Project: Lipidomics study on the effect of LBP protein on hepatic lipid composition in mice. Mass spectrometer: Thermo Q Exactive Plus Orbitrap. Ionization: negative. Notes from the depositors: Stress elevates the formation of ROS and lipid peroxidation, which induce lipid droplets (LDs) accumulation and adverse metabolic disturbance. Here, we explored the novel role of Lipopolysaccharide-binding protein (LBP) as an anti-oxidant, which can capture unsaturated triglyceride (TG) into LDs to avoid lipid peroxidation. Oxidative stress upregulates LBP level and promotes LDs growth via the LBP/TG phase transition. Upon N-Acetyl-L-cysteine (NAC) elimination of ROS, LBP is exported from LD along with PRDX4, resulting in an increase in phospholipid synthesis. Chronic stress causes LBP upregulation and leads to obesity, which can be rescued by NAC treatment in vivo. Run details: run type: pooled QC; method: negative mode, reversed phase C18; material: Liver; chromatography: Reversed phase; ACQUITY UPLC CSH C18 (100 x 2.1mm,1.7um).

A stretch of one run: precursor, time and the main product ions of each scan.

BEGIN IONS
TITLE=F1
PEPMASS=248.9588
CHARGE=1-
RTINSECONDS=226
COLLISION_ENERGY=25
112.9838 999
136.9083 35
180.9103 663
180.9719 21
198.9215 31
220.9032 24
END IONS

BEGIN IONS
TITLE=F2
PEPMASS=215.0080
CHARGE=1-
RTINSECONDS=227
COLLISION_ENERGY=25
214.9580 9
215.0078 999
END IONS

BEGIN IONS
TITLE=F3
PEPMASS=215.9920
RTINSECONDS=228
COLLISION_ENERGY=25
144.0069 22
215.9913 999
END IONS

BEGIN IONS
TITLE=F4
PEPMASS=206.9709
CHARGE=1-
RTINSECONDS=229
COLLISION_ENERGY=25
118.9911 135
162.9810 999
206.9709 440
END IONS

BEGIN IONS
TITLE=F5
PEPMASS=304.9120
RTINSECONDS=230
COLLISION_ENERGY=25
146.9593 172
158.9766 21
174.9541 999
304.9111 39
END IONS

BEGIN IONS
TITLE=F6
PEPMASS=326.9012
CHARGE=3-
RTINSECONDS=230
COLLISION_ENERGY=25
84.0628 37
102.9468 142
112.9840 43
146.9366 999
153.1412 34
168.0406 41
174.9538 112
190.9264 947
203.4251 37
282.8497 94
291.7252 35
298.8445 54
476.7987 38
486.0616 36
END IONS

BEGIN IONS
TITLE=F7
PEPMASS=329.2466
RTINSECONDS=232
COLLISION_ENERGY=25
90.9318 321
146.9218 201
146.9349 77
146.9594 147
174.9542 999
192.9272 157
224.0004 96
227.2351 218
260.8735 293
285.2567 426
END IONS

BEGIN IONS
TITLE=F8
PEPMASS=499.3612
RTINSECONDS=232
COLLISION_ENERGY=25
97.0642 123
125.0953 990
158.9768 143
164.9254 82
174.9545 164
187.0959 448
243.1219 480
250.8955 133
255.2309 999
261.1322 535
278.9130 109
294.8840 572
362.8772 97
499.3604 638
END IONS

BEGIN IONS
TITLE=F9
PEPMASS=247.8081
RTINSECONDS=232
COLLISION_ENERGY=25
78.4408 34
89.1283 37
129.2102 35
174.0841 42
178.4735 33
247.8078 999
END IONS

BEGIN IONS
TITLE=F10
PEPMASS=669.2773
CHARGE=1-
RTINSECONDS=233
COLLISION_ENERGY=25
112.9839 22
126.9031 999
159.0830 64
END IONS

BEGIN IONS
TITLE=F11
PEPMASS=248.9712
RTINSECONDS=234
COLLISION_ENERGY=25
112.9838 699
136.9081 32
152.9157 16
180.9104 437
198.9206 23
248.9713 999
END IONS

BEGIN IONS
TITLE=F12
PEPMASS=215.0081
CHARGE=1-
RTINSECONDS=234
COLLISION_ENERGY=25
214.9586 9
215.0078 999
215.0466 6
215.0562 6
215.1262 8
END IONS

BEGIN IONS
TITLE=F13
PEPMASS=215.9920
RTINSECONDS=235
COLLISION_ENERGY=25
144.0072 23
215.9917 999
END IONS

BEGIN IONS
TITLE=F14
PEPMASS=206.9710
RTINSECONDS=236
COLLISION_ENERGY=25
118.9913 163
121.0276 21
162.9810 999
206.9709 434
END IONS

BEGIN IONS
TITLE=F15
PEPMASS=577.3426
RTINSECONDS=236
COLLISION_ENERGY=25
123.8842 37
174.9545 305
277.1205 382
288.9341 41
294.8887 35
304.9122 999
310.8689 79
330.7258 42
356.2625 34
372.9010 83
421.8910 38
440.8276 124
END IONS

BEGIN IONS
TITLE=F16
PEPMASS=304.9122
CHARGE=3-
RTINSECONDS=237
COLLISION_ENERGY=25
146.9594 80
158.9769 40
174.9542 999
304.9125 102
END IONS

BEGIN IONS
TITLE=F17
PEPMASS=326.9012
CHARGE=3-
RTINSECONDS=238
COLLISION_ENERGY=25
102.9472 165
146.8996 38
146.9368 999
174.9540 88
190.9263 863
227.6334 80
254.8565 65
258.9146 47
261.4119 35
282.8507 106
298.8472 35
301.5410 60
368.0902 39
724.1370 39
END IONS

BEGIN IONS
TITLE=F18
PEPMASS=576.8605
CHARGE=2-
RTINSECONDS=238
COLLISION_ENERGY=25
80.7531 35
131.1254 38
144.8962 37
174.9539 131
180.2131 30
185.7763 32
231.5694 44
234.7215 30
287.9575 34
304.9119 999
372.9000 87
440.8230 120
751.9551 38
END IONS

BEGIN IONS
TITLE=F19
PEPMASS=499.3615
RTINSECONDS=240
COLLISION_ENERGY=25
125.0953 974
158.9766 146
164.9256 130
174.9546 151
187.0955 605
226.9642 145
243.1222 504
255.2307 999
261.1320 492
278.9133 123
294.8862 533
304.9110 176
362.8764 132
499.3642 504
END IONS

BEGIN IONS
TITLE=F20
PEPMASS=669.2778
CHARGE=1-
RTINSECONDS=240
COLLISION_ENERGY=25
110.9257 23
126.9032 999
159.0830 170
174.9541 69
197.2099 23
226.9436 76
301.9078 24
335.9924 27
370.1685 22
465.2967 65
582.6188 28
584.7296 25
END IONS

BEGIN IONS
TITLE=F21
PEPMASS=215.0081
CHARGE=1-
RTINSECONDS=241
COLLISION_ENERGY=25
214.9594 7
214.9688 5
215.0079 999
215.0468 6
215.0569 7
215.1257 6
END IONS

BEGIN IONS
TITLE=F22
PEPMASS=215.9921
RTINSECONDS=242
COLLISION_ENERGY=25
144.0072 21
215.9915 999
END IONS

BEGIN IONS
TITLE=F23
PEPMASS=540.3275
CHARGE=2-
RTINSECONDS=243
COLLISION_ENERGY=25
97.8751 61
118.0367 55
122.2448 56
122.2595 56
132.1002 56
167.9341 58
168.0440 57
225.7534 66
227.1248 99
227.1463 94
255.2311 637
301.5467 99
335.8887 62
480.3065 999
END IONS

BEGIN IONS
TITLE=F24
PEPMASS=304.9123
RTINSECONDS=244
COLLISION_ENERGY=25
146.9593 170
158.9767 36
174.9542 999
304.9124 43
END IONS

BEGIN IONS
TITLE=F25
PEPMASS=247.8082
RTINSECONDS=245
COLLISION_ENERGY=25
78.6679 21
131.2659 19
229.5368 30
247.8078 999
END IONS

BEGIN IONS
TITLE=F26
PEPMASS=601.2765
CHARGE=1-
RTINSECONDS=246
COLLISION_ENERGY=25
96.9578 21
110.9418 23
168.0487 22
174.9547 38
227.0478 54
465.2254 42
465.3012 999
507.2912 63
533.2879 241
END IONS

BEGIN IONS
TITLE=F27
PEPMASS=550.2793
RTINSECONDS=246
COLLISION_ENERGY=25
96.9583 28
229.2175 27
465.3014 999
466.3051 25
550.2786 676
END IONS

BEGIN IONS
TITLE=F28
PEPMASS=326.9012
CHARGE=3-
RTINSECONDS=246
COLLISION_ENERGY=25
92.8231 32
93.8668 33
95.8332 37
102.9471 200
112.9838 56
146.8992 46
146.9366 999
156.9756 38
171.7733 36
174.9537 115
180.8969 40
190.9263 877
258.9107 43
282.8506 111
END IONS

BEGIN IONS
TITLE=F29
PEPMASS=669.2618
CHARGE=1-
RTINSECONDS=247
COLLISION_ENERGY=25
112.9835 24
126.9034 89
159.0837 30
465.3011 999
533.2890 310
533.3761 26
END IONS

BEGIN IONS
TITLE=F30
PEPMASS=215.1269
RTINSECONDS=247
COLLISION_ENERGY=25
214.9590 7
215.0078 999
215.0466 6
215.0569 7
215.1259 7
END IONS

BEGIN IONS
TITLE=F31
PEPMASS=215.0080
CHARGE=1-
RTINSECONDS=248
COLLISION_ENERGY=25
214.9596 6
214.9689 6
215.0079 999
215.0467 5
215.0576 8
215.1266 6
END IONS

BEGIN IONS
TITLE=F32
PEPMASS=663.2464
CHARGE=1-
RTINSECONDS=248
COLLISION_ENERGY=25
112.9835 22
174.9541 176
465.3012 204
595.2585 999
595.3671 42
617.1785 27
END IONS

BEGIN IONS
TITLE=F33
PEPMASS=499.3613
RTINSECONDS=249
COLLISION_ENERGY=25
97.0643 131
125.0953 842
158.9764 145
174.9536 95
187.0952 500
226.8189 247
226.9647 124
243.1215 539
250.8960 130
255.2311 999
261.1322 529
294.8852 420
304.9125 138
499.3633 641
END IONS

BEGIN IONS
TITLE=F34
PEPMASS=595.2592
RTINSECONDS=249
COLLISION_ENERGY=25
96.9582 52
170.8849 11
180.9103 67
226.9159 12
465.3013 553
595.2591 999
END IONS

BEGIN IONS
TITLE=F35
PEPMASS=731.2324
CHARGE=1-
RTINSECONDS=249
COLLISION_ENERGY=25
126.9037 35
146.9594 33
174.9536 316
242.9421 41
316.8201 31
465.2979 212
595.2590 999
659.3028 32
663.2478 89
END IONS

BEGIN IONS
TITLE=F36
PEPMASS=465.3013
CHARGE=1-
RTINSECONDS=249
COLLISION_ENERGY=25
96.9583 61
465.3010 999
END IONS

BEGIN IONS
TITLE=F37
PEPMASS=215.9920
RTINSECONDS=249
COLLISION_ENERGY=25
144.0072 23
215.9917 999
END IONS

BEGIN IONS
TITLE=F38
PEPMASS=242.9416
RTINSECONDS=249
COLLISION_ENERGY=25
146.9593 291
174.9542 999
END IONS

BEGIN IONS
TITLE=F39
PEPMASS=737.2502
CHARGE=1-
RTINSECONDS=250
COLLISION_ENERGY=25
102.9540 35
112.9839 106
180.8974 66
210.0761 35
217.1889 37
306.1769 33
377.9933 40
429.6616 32
465.2274 48
465.3017 999
472.0511 32
533.2892 650
669.2004 93
END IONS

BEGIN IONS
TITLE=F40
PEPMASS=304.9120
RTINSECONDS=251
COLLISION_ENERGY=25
146.9592 170
158.9772 35
174.9542 999
304.9110 41
END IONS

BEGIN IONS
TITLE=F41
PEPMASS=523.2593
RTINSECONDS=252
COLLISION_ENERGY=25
112.9845 29
174.9541 92
320.2631 31
359.8574 32
465.3016 999
502.7665 29
523.2593 579
END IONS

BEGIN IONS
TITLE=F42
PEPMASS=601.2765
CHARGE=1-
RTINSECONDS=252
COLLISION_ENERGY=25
465.3013 999
507.2885 51
533.2881 257
END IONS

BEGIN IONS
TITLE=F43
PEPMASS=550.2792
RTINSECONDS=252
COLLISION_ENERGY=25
96.9581 25
465.3011 999
466.3031 29
550.2784 712
END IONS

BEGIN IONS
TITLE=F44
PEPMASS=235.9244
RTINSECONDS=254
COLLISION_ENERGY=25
87.9237 307
103.9185 999
105.9337 144
110.9367 106
112.1034 90
123.9446 170
124.9504 91
126.5441 96
146.9365 245
168.0262 543
186.1583 96
190.9263 281
229.5443 109
235.9223 116
END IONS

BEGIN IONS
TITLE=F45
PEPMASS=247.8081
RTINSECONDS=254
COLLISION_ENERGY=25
229.2046 36
247.8080 999
END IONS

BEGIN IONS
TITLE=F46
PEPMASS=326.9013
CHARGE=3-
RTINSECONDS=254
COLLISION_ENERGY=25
101.5842 39
102.9472 145
146.8993 48
146.9366 999
174.9546 124
190.3181 36
190.9262 889
230.4661 62
240.5520 40
282.8503 66
536.6860 47
777.0711 44
909.6530 45
END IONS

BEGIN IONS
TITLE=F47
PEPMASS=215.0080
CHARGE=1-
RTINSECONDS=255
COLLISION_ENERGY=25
214.9587 9
215.0079 999
215.0562 6
215.1269 5
END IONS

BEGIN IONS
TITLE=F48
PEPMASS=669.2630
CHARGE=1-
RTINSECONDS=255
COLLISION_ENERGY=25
112.9842 30
126.9030 48
174.9541 27
237.8712 21
465.2257 33
465.3012 999
533.2885 298
END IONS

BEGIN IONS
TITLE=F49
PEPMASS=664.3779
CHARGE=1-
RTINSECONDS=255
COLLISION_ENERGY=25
112.9838 999
174.9540 96
230.2467 71
466.3037 103
596.2627 523
603.3824 47
END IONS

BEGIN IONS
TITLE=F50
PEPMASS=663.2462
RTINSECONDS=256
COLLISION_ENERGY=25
146.9595 34
174.9547 195
230.7896 36
272.9139 30
312.0311 33
378.9185 33
465.3036 204
505.7073 37
595.1560 58
595.2590 999
595.3666 51
617.1863 32
END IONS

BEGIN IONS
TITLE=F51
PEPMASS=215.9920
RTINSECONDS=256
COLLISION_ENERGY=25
144.0073 20
215.9919 999
END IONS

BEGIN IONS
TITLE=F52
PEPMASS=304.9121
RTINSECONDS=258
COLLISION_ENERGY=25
146.9592 172
158.9769 37
174.9542 999
304.9129 41
END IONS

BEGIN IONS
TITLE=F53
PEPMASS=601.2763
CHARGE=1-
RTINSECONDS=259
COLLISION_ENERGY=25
88.0147 57
96.9587 61
112.9835 56
174.9541 111
185.1441 54
227.1885 155
256.1598 57
264.9778 49
267.8707 56
465.3009 999
533.2891 322
END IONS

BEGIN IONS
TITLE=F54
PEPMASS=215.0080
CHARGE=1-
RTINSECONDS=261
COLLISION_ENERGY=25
214.9583 9
215.0079 999
215.1248 7
END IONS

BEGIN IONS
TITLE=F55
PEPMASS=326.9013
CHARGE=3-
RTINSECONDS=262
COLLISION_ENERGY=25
102.9470 186
112.9838 46
137.7315 30
146.9367 999
166.1407 33
174.9544 76
190.8909 28
190.9264 983
227.7217 63
282.8511 101
298.8452 57
END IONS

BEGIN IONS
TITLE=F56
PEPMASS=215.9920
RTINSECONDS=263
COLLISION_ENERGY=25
144.0073 20
215.9915 999
END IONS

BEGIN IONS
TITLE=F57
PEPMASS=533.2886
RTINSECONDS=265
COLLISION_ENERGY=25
96.9586 30
174.9547 77
417.6769 22
465.3011 999
465.4145 22
475.4473 20
533.2938 78
END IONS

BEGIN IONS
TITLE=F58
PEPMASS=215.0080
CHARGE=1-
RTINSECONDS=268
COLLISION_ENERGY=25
214.9593 6
215.0078 999
215.0466 6
215.0572 8
215.1265 6
END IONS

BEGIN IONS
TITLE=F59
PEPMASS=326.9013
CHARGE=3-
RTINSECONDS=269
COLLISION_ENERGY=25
78.6641 38
87.6447 35
102.9470 176
107.1660 34
146.9004 53
146.9367 999
174.9539 80
190.8890 37
190.9263 896
254.8537 35
282.8505 103
582.9140 34
859.5276 34
945.2704 35
END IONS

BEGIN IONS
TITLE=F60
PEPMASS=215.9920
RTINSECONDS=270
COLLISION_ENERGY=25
144.0070 23
215.9916 999
END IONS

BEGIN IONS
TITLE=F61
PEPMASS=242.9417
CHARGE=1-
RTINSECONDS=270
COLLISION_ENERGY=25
146.9592 287
174.9542 999
END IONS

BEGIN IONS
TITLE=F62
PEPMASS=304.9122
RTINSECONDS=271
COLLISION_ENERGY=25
146.9593 168
158.9765 48
174.9541 999
304.9118 36
END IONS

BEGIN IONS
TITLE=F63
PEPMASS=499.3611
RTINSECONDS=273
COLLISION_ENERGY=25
121.0773 86
125.0953 999
158.9768 276
174.9550 262
187.0951 430
226.9633 156
243.1221 482
250.8975 107
255.2308 916
261.1312 466
278.9125 119
294.8874 488
362.8757 159
499.3642 441
END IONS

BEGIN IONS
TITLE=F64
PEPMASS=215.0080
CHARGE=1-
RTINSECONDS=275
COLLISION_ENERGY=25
214.9582 10
215.0078 999
215.1267 6
END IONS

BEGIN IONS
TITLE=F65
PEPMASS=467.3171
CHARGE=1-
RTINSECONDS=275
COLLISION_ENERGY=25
96.9586 5
174.9544 15
182.9529 5
210.9267 6
210.9478 64
228.9581 32
262.9348 19
421.1804 17
421.2353 7
439.1923 60
467.3161 999
END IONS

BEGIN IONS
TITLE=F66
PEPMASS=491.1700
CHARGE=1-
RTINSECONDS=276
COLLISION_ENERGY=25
206.1517 27
216.9209 161
234.9309 999
491.1665 64
END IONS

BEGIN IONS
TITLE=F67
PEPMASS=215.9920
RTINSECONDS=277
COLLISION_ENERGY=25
144.0075 19
215.9916 999
END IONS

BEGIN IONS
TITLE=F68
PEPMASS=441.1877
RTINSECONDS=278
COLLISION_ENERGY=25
146.9593 32
158.9760 76
174.9542 919
184.9482 369
304.9119 999
310.8682 30
395.1829 130
413.1934 44
441.1866 97
END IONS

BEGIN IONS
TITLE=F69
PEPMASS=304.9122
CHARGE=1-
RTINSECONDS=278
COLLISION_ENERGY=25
146.9592 174
158.9765 44
174.9541 999
304.9110 46
END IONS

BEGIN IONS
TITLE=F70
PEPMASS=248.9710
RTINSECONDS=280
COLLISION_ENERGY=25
112.9838 918
136.9078 42
152.9155 20
180.9104 506
198.9220 27
248.9713 999
END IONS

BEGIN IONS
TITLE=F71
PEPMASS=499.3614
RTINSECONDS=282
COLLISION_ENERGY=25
125.0952 863
158.9775 184
164.9265 96
174.9544 302
187.0962 486
226.9648 197
243.1218 471
255.2309 999
261.1328 476
294.8860 619
304.9125 210
362.8795 125
381.4110 87
499.3617 380
END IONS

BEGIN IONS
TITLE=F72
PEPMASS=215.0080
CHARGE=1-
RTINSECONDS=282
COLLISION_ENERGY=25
214.9584 8
215.0079 999
215.1272 5
END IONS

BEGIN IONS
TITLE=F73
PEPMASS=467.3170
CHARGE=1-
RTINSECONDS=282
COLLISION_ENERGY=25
174.9542 45
184.9483 106
210.9471 56
223.1310 9
228.9586 30
262.9358 44
286.8432 11
421.1882 48
439.1932 66
467.3162 999
END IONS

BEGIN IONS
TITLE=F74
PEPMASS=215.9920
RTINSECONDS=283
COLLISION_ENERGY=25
144.0072 20
215.9917 999
END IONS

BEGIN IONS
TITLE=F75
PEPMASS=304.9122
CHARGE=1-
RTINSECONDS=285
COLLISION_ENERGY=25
146.9592 187
158.9763 59
174.9541 999
248.9196 20
304.9111 39
END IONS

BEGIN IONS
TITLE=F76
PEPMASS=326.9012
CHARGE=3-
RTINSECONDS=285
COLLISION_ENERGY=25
102.9470 153
112.9837 67
136.9090 30
146.8995 42
146.9366 999
174.9539 67
180.8979 48
190.9265 881
227.6748 32
227.6970 38
281.2487 32
282.8510 54
298.8493 30
301.5444 46
END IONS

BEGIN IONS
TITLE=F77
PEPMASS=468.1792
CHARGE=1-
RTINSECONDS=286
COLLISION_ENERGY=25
99.9239 398
115.9189 671
116.9270 264
144.9218 362
157.9297 212
174.9542 226
175.9404 333
184.9483 645
230.2488 257
384.1968 196
412.1884 999
422.2003 237
424.1876 810
455.1700 717
END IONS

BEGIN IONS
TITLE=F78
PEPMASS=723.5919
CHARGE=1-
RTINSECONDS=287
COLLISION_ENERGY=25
283.2623 999
284.2657 46
723.5919 331
END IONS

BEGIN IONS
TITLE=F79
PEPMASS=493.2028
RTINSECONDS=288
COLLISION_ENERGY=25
126.9038 64
158.9766 56
174.9541 292
182.9525 94
210.9476 796
228.8794 55
228.9583 577
278.9121 152
288.9344 747
312.8429 55
401.1715 60
447.1882 267
465.2028 999
493.2020 296
END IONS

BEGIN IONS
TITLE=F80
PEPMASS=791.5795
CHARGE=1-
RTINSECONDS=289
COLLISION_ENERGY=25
130.8749 20
152.1469 20
176.1450 21
182.8361 23
283.2621 999
284.2671 57
304.9110 23
723.5923 595
END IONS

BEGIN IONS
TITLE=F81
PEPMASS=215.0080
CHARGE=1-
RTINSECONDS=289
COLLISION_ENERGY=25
214.9594 6
214.9689 5
215.0079 999
215.0469 5
215.0572 8
215.1263 7
END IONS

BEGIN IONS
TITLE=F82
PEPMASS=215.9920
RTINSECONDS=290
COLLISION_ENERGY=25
144.0073 17
157.8610 6
172.0024 5
215.9915 999
END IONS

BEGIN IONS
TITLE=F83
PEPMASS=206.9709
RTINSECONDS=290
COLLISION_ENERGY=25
118.9913 167
162.9810 999
206.9709 468
END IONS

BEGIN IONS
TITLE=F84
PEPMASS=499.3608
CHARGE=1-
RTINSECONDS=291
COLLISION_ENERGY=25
125.0954 819
158.9758 95
164.9257 86
174.9548 122
187.0954 393
243.1213 457
255.2307 999
261.1318 378
269.2101 101
278.9115 92
294.8875 477
362.8760 135
446.1465 84
499.3627 453
END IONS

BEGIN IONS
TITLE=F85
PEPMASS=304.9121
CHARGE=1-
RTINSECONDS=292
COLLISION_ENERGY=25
130.9819 21
146.9593 192
158.9764 51
174.9542 999
304.9128 33
END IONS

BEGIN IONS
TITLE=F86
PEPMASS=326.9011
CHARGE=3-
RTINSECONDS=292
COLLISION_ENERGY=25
102.9469 186
112.9843 67
136.9082 57
146.9000 31
146.9367 999
174.9543 98
180.8979 48
186.2375 27
190.9264 941
227.1825 64
254.8560 26
282.8519 72
298.8479 27
301.5335 47
END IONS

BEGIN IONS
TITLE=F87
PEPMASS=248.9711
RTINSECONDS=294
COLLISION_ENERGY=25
112.9838 999
136.9079 36
152.9157 22
180.9103 579
198.9212 35
248.9712 985
END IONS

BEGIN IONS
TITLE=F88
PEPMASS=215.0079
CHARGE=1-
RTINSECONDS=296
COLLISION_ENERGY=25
214.9581 9
215.0078 999
END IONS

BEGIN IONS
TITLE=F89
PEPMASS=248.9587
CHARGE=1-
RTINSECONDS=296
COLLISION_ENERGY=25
112.9838 999
136.9081 39
180.9103 563
180.9713 21
198.9212 29
END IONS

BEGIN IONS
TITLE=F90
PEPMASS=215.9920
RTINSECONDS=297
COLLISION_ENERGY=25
144.0071 24
215.9916 999
END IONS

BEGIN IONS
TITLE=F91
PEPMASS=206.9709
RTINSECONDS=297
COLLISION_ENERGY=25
118.9912 150
162.9809 999
206.9708 441
END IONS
